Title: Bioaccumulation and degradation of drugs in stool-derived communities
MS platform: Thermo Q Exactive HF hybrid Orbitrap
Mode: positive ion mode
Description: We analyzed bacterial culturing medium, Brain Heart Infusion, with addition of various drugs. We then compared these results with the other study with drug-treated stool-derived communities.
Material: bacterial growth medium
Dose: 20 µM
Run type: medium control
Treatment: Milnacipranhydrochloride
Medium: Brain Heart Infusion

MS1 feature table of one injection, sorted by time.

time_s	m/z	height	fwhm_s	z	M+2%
36	161.0268	2.0e6	5	-	-
36	63.0070	3.0e6	5	-	-
36	65.9941	2.2e6	8	-	-
36	62.9905	4.4e6	6	-	-
37	146.0601	2.9e6	5	-	-
37	258.9555	4.3e6	6	-	-
37	115.0504	2.6e6	5	-	-
37	158.0634	2.5e6	3	-	-
37	81.0043	2.2e6	7	-	-
38	83.0166	1.8e6	7	-	-
38	154.0863	4.7e6	8	-	-
38	124.0758	4.4e6	10	-	-
38	181.0972	2.3e6	5	-	-
38	168.1019	1.7e6	4	-	-
39	305.1707	4.3e6	7	-	-
39	160.0968	2.2e6	2	-	-
39	273.1809	2.1e6	8	-	-
39	162.0774	3.5e6	5	-	-
39	292.1036	1.6e6	4	-	-
39	174.1125	1.4e6	3	-	-
40	204.1231	2.6e6	5	-	-
40	186.0761	1.8e6	4	-	-
40	225.1232	1.6e6	5	-	-
40	223.9683	1.1e6	4	-	-
40	170.1004	9.2e5	5	-	-
40	147.0074	1.9e6	5	-	-
40	336.1667	8.7e5	2	-	-
40	339.1373	3.2e6	3	-	-
40	421.2446	1.2e6	4	-	-
41	138.0914	3.6e6	9	-	-
41	126.4943	1.7e6	5	-	-
41	378.0385	9.7e5	2	-	-
41	236.9627	4.6e6	5	-	-
41	104.0709	1.4e6	5	-	-
41	233.0955	1.1e6	4	-	-
41	430.2003	5.4e5	4	-	-
42	149.0710	3.5e6	5	-	-
42	128.5139	1.8e6	6	-	-
42	220.9760	1.7e6	7	-	-
42	241.0819	9.6e5	2	-	-
42	228.1424	7.1e5	4	-	-
42	147.0917	5.8e5	5	-	-
42	217.9772	2.2e6	9	-	-
42	194.1541	2.0e6	116	-	-
42	188.0917	1.7e6	4	-	-
42	204.0869	1.3e6	2	-	-
42	139.9880	1.3e6	17	-	-
42	135.0554	1.0e6	3	-	-
42	328.2233	7.3e5	3	-	-
42	202.1075	5.8e5	3	-	-
42	218.9756	5.8e5	4	-	-
42	313.1435	5.7e5	42	-	-
42	210.1238	5.0e5	5	-	-
42	96.0448	4.7e5	4	-	-
42	117.0059	2.7e6	4	-	-
42	207.1857	2.5e6	4	-	-
42	229.1547	2.2e6	4	-	-
42	108.0447	1.8e6	5	-	-
42	114.0916	1.7e6	69	-	-
42	221.9679	1.6e6	6	-	-
42	172.0968	1.5e6	3	-	-
42	134.9563	1.4e6	6	-	-
42	239.1391	1.0e6	6	-	-
42	275.1602	9.7e5	3	-	-
42	184.1163	6.9e5	3	-	-
42	236.1394	4.5e5	4	-	-
42	172.1331	4.4e5	3	-	-
43	227.1391	4.8e6	6	-	-
43	199.9753	1.5e6	3	-	-
43	208.0970	1.1e6	5	-	-
43	111.0205	8.0e5	15	-	-
43	183.1322	6.7e5	4	-	-
43	292.0302	5.6e5	2	-	-
43	194.0813	4.7e5	4	-	-
43	128.0708	2.5e6	4	-	-
43	259.1654	1.7e6	11	-	-
43	177.1023	7.7e5	4	-	-
43	211.1442	6.7e5	11	-	-
43	301.1757	6.6e5	3	-	-
43	151.0867	5.8e5	4	-	-
43	278.0146	5.3e5	2	-	-
43	122.0602	5.2e5	6	-	-
43	280.1811	4.2e5	6	-	-
43	168.0631	3.5e6	3	-	-
43	201.1235	1.7e6	5	-	-
43	241.1699	1.7e6	4	-	-
43	370.2337	1.6e6	7	-	-
43	84.0812	1.5e6	27	-	-
43	147.0846	1.5e6	3	-	-
43	213.1022	1.2e6	4	-	-
43	511.2556	1.2e6	6	1	-
43	331.9151	1.0e6	3	-	-
43	263.9988	9.9e5	2	-	-
43	301.0482	9.1e5	3	-	-
43	236.0951	8.8e5	3	-	-
43	250.1549	8.1e5	4	-	-
43	296.0692	8.0e5	3	-	-
43	237.1233	7.7e5	4	-	-
43	223.9885	7.2e5	11	-	-
43	296.0328	7.2e5	2	-	-
